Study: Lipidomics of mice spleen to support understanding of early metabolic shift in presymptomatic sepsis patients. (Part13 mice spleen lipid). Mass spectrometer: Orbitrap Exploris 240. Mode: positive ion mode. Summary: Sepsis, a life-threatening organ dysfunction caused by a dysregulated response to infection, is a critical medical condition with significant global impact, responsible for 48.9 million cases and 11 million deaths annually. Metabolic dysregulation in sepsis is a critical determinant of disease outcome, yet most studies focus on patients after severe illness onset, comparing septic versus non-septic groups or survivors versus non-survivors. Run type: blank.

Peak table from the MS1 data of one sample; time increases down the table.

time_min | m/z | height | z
17.05 | 682.513 | 5.0e4 | -
17.05 | 653.408 | 4.9e4 | -
17.06 | 753.561 | 6.6e4 | -
17.06 | 491.309 | 5.4e4 | -
17.07 | 866.817 | 1.6e5 | -
17.07 | 436.261 | 5.4e4 | -
17.08 | 923.882 | 7.6e4 | -
17.08 | 637.470 | 5.0e4 | -
17.09 | 871.773 | 8.2e4 | 1
17.09 | 817.276 | 8.1e4 | -
17.09 | 701.859 | 5.8e4 | -
17.11 | 867.822 | 1.0e5 | -
17.11 | 792.573 | 6.3e4 | -
17.11 | 875.986 | 5.9e4 | -
17.12 | 760.225 | 1.0e5 | -
17.12 | 848.628 | 7.3e4 | -
17.12 | 791.589 | 6.7e4 | -
17.12 | 1100.813 | 5.4e4 | -
17.12 | 1071.792 | 5.0e4 | -
17.13 | 836.621 | 7.3e4 | -
17.13 | 767.564 | 6.9e4 | -
17.13 | 837.291 | 6.5e4 | -
17.14 | 757.556 | 9.3e4 | -
17.14 | 604.456 | 6.1e4 | -
17.14 | 770.565 | 5.9e4 | -
17.14 | 981.597 | 4.8e4 | -
17.15 | 806.594 | 6.2e4 | -
17.15 | 549.918 | 5.2e4 | -
17.16 | 833.607 | 5.2e4 | -
17.18 | 808.593 | 5.7e4 | -
17.18 | 569.433 | 5.6e4 | -
17.19 | 894.662 | 5.9e4 | -
17.19 | 573.360 | 5.3e4 | -
17.19 | 835.618 | 4.9e4 | -
17.20 | 830.610 | 6.7e4 | -
17.20 | 741.547 | 5.5e4 | -
17.20 | 832.240 | 5.2e4 | -
17.20 | 834.229 | 4.9e4 | -
17.22 | 762.560 | 8.7e4 | -
17.22 | 832.607 | 8.5e4 | -
17.22 | 745.262 | 6.8e4 | -
17.22 | 965.714 | 6.3e4 | -
17.22 | 659.481 | 6.1e4 | -
17.22 | 740.885 | 5.3e4 | -
17.22 | 257.197 | 5.0e4 | -
17.22 | 766.567 | 4.9e4 | -
17.23 | 922.880 | 1.3e5 | 1
17.23 | 906.849 | 1.1e5 | 1
17.23 | 795.582 | 6.9e4 | -
17.23 | 909.867 | 6.5e4 | -
17.23 | 212.143 | 5.9e4 | -
17.23 | 743.678 | 5.3e4 | -
17.23 | 477.302 | 5.1e4 | -
17.23 | 251.185 | 4.8e4 | -
17.24 | 901.763 | 1.4e5 | 1
17.24 | 789.576 | 9.8e4 | -
17.24 | 962.911 | 6.2e4 | -
17.24 | 579.362 | 4.9e4 | -
17.24 | 607.960 | 4.9e4 | -
17.25 | 850.251 | 5.7e4 | -
17.25 | 402.358 | 5.4e4 | -
17.26 | 743.546 | 7.7e4 | -
17.26 | 753.563 | 7.4e4 | -
17.26 | 782.580 | 6.8e4 | -
17.26 | 403.353 | 5.7e4 | -
17.26 | 719.537 | 5.2e4 | -
17.27 | 624.138 | 6.1e4 | -
17.27 | 672.527 | 5.8e4 | -
17.27 | 598.222 | 5.3e4 | -
17.27 | 723.582 | 4.8e4 | -
17.28 | 895.335 | 6.6e4 | -
17.28 | 659.515 | 4.9e4 | -
17.29 | 731.036 | 6.8e4 | -
17.29 | 933.694 | 6.5e4 | -
17.29 | 849.631 | 6.5e4 | -
17.29 | 876.640 | 6.0e4 | -
17.29 | 535.335 | 5.9e4 | -
17.29 | 875.988 | 5.2e4 | -
17.29 | 291.253 | 4.8e4 | -
17.30 | 701.409 | 7.4e4 | -
17.30 | 345.898 | 5.9e4 | -
17.31 | 808.593 | 6.8e4 | -
17.31 | 865.529 | 5.4e4 | -
17.31 | 899.804 | 5.4e4 | -
17.31 | 983.716 | 4.9e4 | -
17.33 | 778.232 | 6.8e4 | -
17.33 | 714.527 | 5.3e4 | -
17.33 | 755.222 | 5.2e4 | -
17.34 | 820.601 | 6.7e4 | -
17.34 | 952.703 | 6.2e4 | -
17.34 | 686.202 | 5.1e4 | -
17.35 | 894.848 | 1.1e5 | 1
17.35 | 741.544 | 7.1e4 | -
17.35 | 836.624 | 6.2e4 | -
17.35 | 682.514 | 5.3e4 | -
17.36 | 604.790 | 6.2e4 | -
17.36 | 298.083 | 4.8e4 | -
17.37 | 772.568 | 7.6e4 | -
17.37 | 554.427 | 6.7e4 | -
17.37 | 788.578 | 6.3e4 | -
17.37 | 585.443 | 6.0e4 | -
17.37 | 1071.791 | 5.8e4 | -
17.37 | 728.535 | 5.8e4 | -
17.37 | 732.447 | 5.6e4 | -
17.37 | 894.999 | 5.3e4 | -
17.37 | 834.614 | 4.9e4 | -
17.37 | 1068.647 | 4.9e4 | -
17.38 | 862.622 | 6.1e4 | -
17.38 | 615.454 | 5.8e4 | -
17.39 | 661.495 | 6.3e4 | -
17.39 | 888.649 | 6.2e4 | -
17.39 | 705.520 | 5.8e4 | -
17.39 | 728.659 | 5.0e4 | -
17.40 | 876.531 | 8.5e4 | -
17.40 | 760.550 | 7.7e4 | -
17.40 | 832.607 | 7.0e4 | -
17.40 | 775.067 | 6.0e4 | 2
17.40 | 953.042 | 5.8e4 | -
17.40 | 861.632 | 5.4e4 | -
17.40 | 1076.763 | 5.2e4 | -
17.42 | 775.690 | 5.9e4 | -
17.42 | 745.456 | 5.5e4 | -
17.42 | 226.180 | 4.9e4 | -
17.42 | 508.457 | 4.8e4 | -
17.44 | 914.679 | 7.2e4 | -
17.44 | 1043.774 | 5.7e4 | -
17.44 | 232.897 | 5.6e4 | -
17.45 | 743.677 | 6.0e4 | -
17.45 | 985.729 | 5.6e4 | -
17.45 | 1091.744 | 5.1e4 | -
17.46 | 402.358 | 5.3e4 | -
17.46 | 734.528 | 5.1e4 | -
17.47 | 913.820 | 1.9e5 | 1
17.47 | 950.910 | 1.0e5 | 1
17.47 | 929.793 | 8.9e4 | -
17.47 | 584.358 | 5.5e4 | -
17.47 | 1034.823 | 4.9e4 | -
17.48 | 934.880 | 7.0e4 | -
17.48 | 665.461 | 6.1e4 | -
17.49 | 568.348 | 5.7e4 | -
17.49 | 933.693 | 5.2e4 | -
17.50 | 837.292 | 7.4e4 | -
17.50 | 801.587 | 5.5e4 | -
17.50 | 821.503 | 5.3e4 | -
17.51 | 749.548 | 6.9e4 | -
17.51 | 643.151 | 6.3e4 | -
17.51 | 656.494 | 5.6e4 | -
17.51 | 631.895 | 5.4e4 | -
17.51 | 895.333 | 5.0e4 | -
17.52 | 593.442 | 5.9e4 | -
17.52 | 953.582 | 5.7e4 | -
17.52 | 956.708 | 5.6e4 | -
17.52 | 991.735 | 5.4e4 | -
17.53 | 855.971 | 6.3e4 | -
17.53 | 732.447 | 5.7e4 | -
17.53 | 745.456 | 4.9e4 | -
17.53 | 257.197 | 4.8e4 | -
17.55 | 922.880 | 1.3e5 | 1
17.55 | 584.438 | 6.2e4 | -
17.55 | 914.347 | 6.1e4 | -
17.55 | 813.597 | 5.5e4 | -
17.55 | 1042.771 | 5.4e4 | -
17.55 | 1130.333 | 5.2e4 | -
17.55 | 226.159 | 5.0e4 | -
17.56 | 607.961 | 7.4e4 | -
17.56 | 927.837 | 7.3e4 | 1
17.56 | 757.556 | 7.3e4 | -
17.56 | 699.514 | 6.4e4 | -
17.56 | 703.508 | 5.6e4 | -
17.57 | 818.595 | 6.4e4 | -
17.57 | 1014.752 | 6.3e4 | -
17.57 | 1043.774 | 6.2e4 | -
17.57 | 848.628 | 5.6e4 | -
17.57 | 789.483 | 4.8e4 | -
17.57 | 1041.634 | 4.8e4 | -
17.58 | 623.804 | 6.8e4 | -
17.58 | 1101.816 | 5.3e4 | -
17.58 | 850.252 | 5.1e4 | -
17.58 | 609.882 | 4.8e4 | -
17.58 | 516.374 | 4.8e4 | -
17.59 | 978.943 | 1.0e5 | 1
17.59 | 836.621 | 7.9e4 | -
17.59 | 549.918 | 7.2e4 | -
17.59 | 587.868 | 6.5e4 | -
17.59 | 993.744 | 6.4e4 | -
17.59 | 615.454 | 5.5e4 | -
17.59 | 792.572 | 5.4e4 | -
17.59 | 453.397 | 5.3e4 | -
17.59 | 485.388 | 5.2e4 | -
17.60 | 585.109 | 5.8e4 | -
17.60 | 794.580 | 5.0e4 | -
17.61 | 847.618 | 8.0e4 | -
17.61 | 983.716 | 6.7e4 | -
17.61 | 934.028 | 6.6e4 | -
17.61 | 760.551 | 6.4e4 | -
17.61 | 705.521 | 6.1e4 | -
17.61 | 981.597 | 5.8e4 | -
17.61 | 385.179 | 4.9e4 | -
17.61 | 311.930 | 4.8e4 | -
17.62 | 767.562 | 7.2e4 | -
